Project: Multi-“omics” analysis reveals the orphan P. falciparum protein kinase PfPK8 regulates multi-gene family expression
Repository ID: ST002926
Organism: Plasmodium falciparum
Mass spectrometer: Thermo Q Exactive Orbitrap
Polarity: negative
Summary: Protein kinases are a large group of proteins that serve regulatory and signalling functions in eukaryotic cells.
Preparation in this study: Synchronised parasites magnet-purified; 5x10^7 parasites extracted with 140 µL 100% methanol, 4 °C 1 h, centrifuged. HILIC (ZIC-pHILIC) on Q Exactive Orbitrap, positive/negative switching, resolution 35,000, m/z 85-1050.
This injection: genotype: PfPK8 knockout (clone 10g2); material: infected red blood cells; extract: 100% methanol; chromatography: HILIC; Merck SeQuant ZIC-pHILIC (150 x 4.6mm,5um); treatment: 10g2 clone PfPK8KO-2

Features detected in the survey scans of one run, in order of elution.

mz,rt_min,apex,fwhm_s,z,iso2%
269.212,7.49,6.3e4,36,-,-
112.975,7.50,9.0e4,8,-,-
887.687,7.50,5.2e4,27,1,-
311.169,7.56,1.4e5,54,-,-
271.228,7.60,5.6e4,11,-,-
97.029,7.61,5.0e4,21,-,-
152.018,7.63,1.7e5,85,-,-
213.186,7.63,9.2e4,64,-,-
861.673,7.63,7.5e4,19,-,-
150.998,7.63,5.3e4,15,-,-
227.178,7.65,1.2e5,11,-,-
112.997,7.65,1.2e5,4,-,-
400.253,7.65,1.0e5,25,-,-
222.086,7.65,8.0e4,17,-,-
115.940,7.65,5.8e4,12,-,-
871.656,7.66,2.2e5,20,1,-
229.208,7.66,9.7e4,28,-,-
462.247,7.66,5.8e4,30,-,-
227.211,7.66,5.0e4,29,-,-
847.656,7.68,4.0e5,21,1,10
277.144,7.68,9.8e4,45,-,-
819.625,7.68,6.9e4,12,-,-
901.701,7.68,6.4e4,22,-,-
97.077,7.68,6.3e4,19,-,-
329.160,7.68,5.3e4,14,-,-
313.166,7.68,5.2e4,10,-,-
859.661,7.68,4.9e4,9,-,-
243.196,7.68,4.8e4,10,-,-
207.012,7.68,4.8e4,22,-,-
399.250,7.69,4.4e5,62,-,-
112.979,7.69,1.8e5,30,-,-
766.577,7.69,8.9e4,5,-,-
167.071,7.69,7.9e4,12,-,-
726.581,7.69,7.0e4,11,-,-
255.261,7.69,6.6e4,5,-,-
110.025,7.69,6.6e4,17,-,-
394.772,7.69,6.1e4,18,-,-
283.239,7.69,5.7e4,24,-,-
216.096,7.69,5.5e4,7,-,-
461.249,7.69,5.4e4,10,-,-
135.971,7.69,5.1e4,18,-,-
137.941,7.69,5.1e4,16,-,-
326.245,7.69,4.8e4,6,-,-
127.088,7.69,4.8e4,6,-,-
791.595,7.71,3.5e5,12,1,28
761.546,7.71,2.7e5,7,1,-
112.994,7.71,2.3e5,8,-,-
777.575,7.71,1.7e5,7,1,-
475.306,7.71,1.6e5,4,-,-
311.235,7.71,1.4e5,25,-,-
310.202,7.71,1.4e5,7,-,-
845.641,7.71,1.2e5,18,-,-
367.224,7.71,1.2e5,18,-,-
100.040,7.71,1.1e5,21,-,-
153.092,7.71,8.8e4,9,-,-
255.088,7.71,7.5e4,7,-,-
185.155,7.71,7.5e4,51,-,-
203.869,7.71,7.1e4,16,-,-
239.093,7.71,7.1e4,10,-,-
107.996,7.71,6.4e4,20,-,-
289.129,7.71,6.2e4,10,-,-
141.067,7.71,5.6e4,9,-,-
339.229,7.71,5.6e4,6,-,-
139.007,7.71,5.2e4,10,-,-
701.563,7.71,5.0e4,5,-,-
735.530,7.72,3.3e5,9,1,-
616.468,7.72,1.9e5,7,-,-
421.211,7.72,1.9e5,5,-,-
112.997,7.72,1.3e5,4,-,-
448.231,7.72,1.1e5,6,-,-
221.155,7.72,1.0e5,46,-,-
315.145,7.72,9.4e4,11,-,-
327.253,7.72,9.1e4,7,-,-
182.989,7.72,8.7e4,20,-,-
136.999,7.72,7.9e4,38,-,-
170.131,7.72,7.7e4,4,-,-
265.147,7.72,7.6e4,44,-,-
201.150,7.72,7.6e4,6,-,-
301.129,7.72,7.5e4,7,-,-
120.067,7.72,7.1e4,29,-,-
223.145,7.72,6.5e4,7,-,-
273.207,7.72,6.0e4,4,-,-
281.139,7.72,5.4e4,8,-,-
171.139,7.74,3.5e5,28,-,-
749.545,7.74,2.8e5,7,1,17
257.139,7.74,2.0e5,7,-,-
211.145,7.74,1.7e5,11,-,-
135.945,7.74,1.5e5,48,-,-
747.569,7.74,1.5e5,8,1,-
197.082,7.74,1.5e5,9,-,-
155.108,7.74,1.4e5,8,-,-
149.061,7.74,1.3e5,7,-,-
213.150,7.74,1.1e5,17,-,-
642.485,7.74,1.1e5,7,-,-
236.105,7.74,1.1e5,25,-,-
297.244,7.74,1.1e5,20,-,-
245.139,7.74,9.7e4,6,-,-
450.259,7.74,9.6e4,9,-,-
313.238,7.74,9.3e4,5,-,-
113.072,7.74,9.2e4,5,-,-
269.103,7.74,6.1e4,10,-,-
185.046,7.74,5.9e4,11,-,-
201.077,7.75,4.3e5,6,-,-
127.051,7.75,2.4e5,11,-,-
227.129,7.75,2.4e5,8,-,-
187.134,7.75,2.0e5,7,-,-
228.160,7.75,1.8e5,8,-,-
185.119,7.75,1.8e5,8,-,-
271.119,7.75,1.5e5,8,-,-
211.098,7.75,1.4e5,7,-,-
183.103,7.75,1.3e5,7,-,-
239.140,7.75,1.1e5,23,-,-
203.093,7.75,9.5e4,8,-,-
140.072,7.75,8.8e4,7,-,-
141.092,7.75,8.3e4,9,-,-
287.113,7.75,8.0e4,7,-,-
582.342,7.77,4.6e5,6,1,-
173.082,7.77,4.6e5,10,-,-
522.284,7.77,3.9e5,6,-,-
173.045,7.77,3.4e5,6,-,-
476.278,7.77,3.3e5,6,-,-
187.098,7.77,3.1e5,11,-,-
227.093,7.77,2.9e5,6,-,-
173.118,7.77,2.8e5,9,-,-
169.051,7.77,2.7e5,5,-,-
217.108,7.77,2.3e5,6,-,-
113.061,7.77,2.3e5,7,-,-
464.314,7.77,2.0e5,6,-,-
500.277,7.77,2.0e5,5,-,-
169.087,7.77,2.0e5,7,-,-
465.309,7.77,1.9e5,8,-,-
666.415,7.77,1.8e5,6,-,-
125.061,7.77,1.7e5,6,-,-
526.315,7.77,1.7e5,4,-,-
313.213,7.77,1.6e5,6,-,-
243.124,7.77,1.6e5,12,-,-
299.222,7.77,1.6e5,4,-,-
155.071,7.77,1.5e5,15,-,-
595.289,7.77,1.5e5,5,-,-
231.087,7.77,1.4e5,7,-,-
409.236,7.77,1.4e5,5,-,-
568.363,7.77,1.3e5,6,-,-
257.103,7.77,1.3e5,16,-,-
183.066,7.77,1.2e5,4,-,-
156.116,7.77,1.1e5,5,-,-
580.326,7.77,9.1e4,6,-,-
619.288,7.77,7.9e4,5,-,-
435.253,7.77,7.6e4,5,-,-
158.082,7.77,7.5e4,8,-,-
437.267,7.77,6.4e4,6,-,-
313.119,7.79,4.7e5,6,-,-
159.103,7.79,4.6e5,5,-,-
391.209,7.79,4.4e5,5,-,-
753.514,7.79,4.4e5,6,1,-
215.093,7.79,4.4e5,15,-,-
482.329,7.79,4.1e5,5,2,-
213.077,7.79,3.9e5,6,-,-
221.093,7.79,3.9e5,5,-,-
142.100,7.79,3.8e5,4,-,-
131.071,7.79,3.6e5,6,-,-
187.061,7.79,3.5e5,5,-,-
270.182,7.79,3.5e5,6,-,-
152.072,7.79,3.4e5,5,-,-
99.045,7.79,3.3e5,8,-,-
141.056,7.79,3.3e5,4,-,-
723.502,7.79,3.2e5,5,1,-
228.124,7.79,3.2e5,5,-,-
245.103,7.79,3.0e5,6,-,-
513.831,7.79,2.9e5,5,-,-
257.176,7.79,2.9e5,5,-,-
180.016,7.79,2.9e5,5,-,-
199.061,7.79,2.9e5,6,-,-
525.237,7.79,2.9e5,5,-,-
540.331,7.79,2.8e5,6,-,-
126.056,7.79,2.7e5,4,-,-
121.076,7.79,2.6e5,4,-,-
149.108,7.79,2.6e5,4,-,-
285.207,7.79,2.6e5,6,-,-
965.667,7.79,2.5e5,6,1,-
97.066,7.79,2.5e5,5,-,-
1031.553,7.79,2.5e5,5,-,-
241.108,7.79,2.5e5,13,-,-
468.304,7.79,2.4e5,6,-,-
143.083,7.79,2.2e5,82,-,-
208.061,7.79,2.2e5,4,-,-
455.232,7.79,2.2e5,5,-,-
542.346,7.79,2.1e5,5,-,-
693.492,7.79,2.1e5,5,-,-
135.045,7.79,2.0e5,6,-,-
132.049,7.79,2.0e5,5,-,-
355.223,7.79,2.0e5,5,-,-
472.738,7.79,1.9e5,6,-,-
553.398,7.79,1.9e5,4,-,-
271.191,7.79,1.8e5,5,-,-
341.208,7.79,1.7e5,6,-,-
524.359,7.79,1.7e5,3,-,-
185.130,7.79,1.7e5,3,-,-
448.307,7.79,1.7e5,6,-,-
255.135,7.79,1.7e5,5,-,-
261.136,7.79,1.6e5,6,-,-
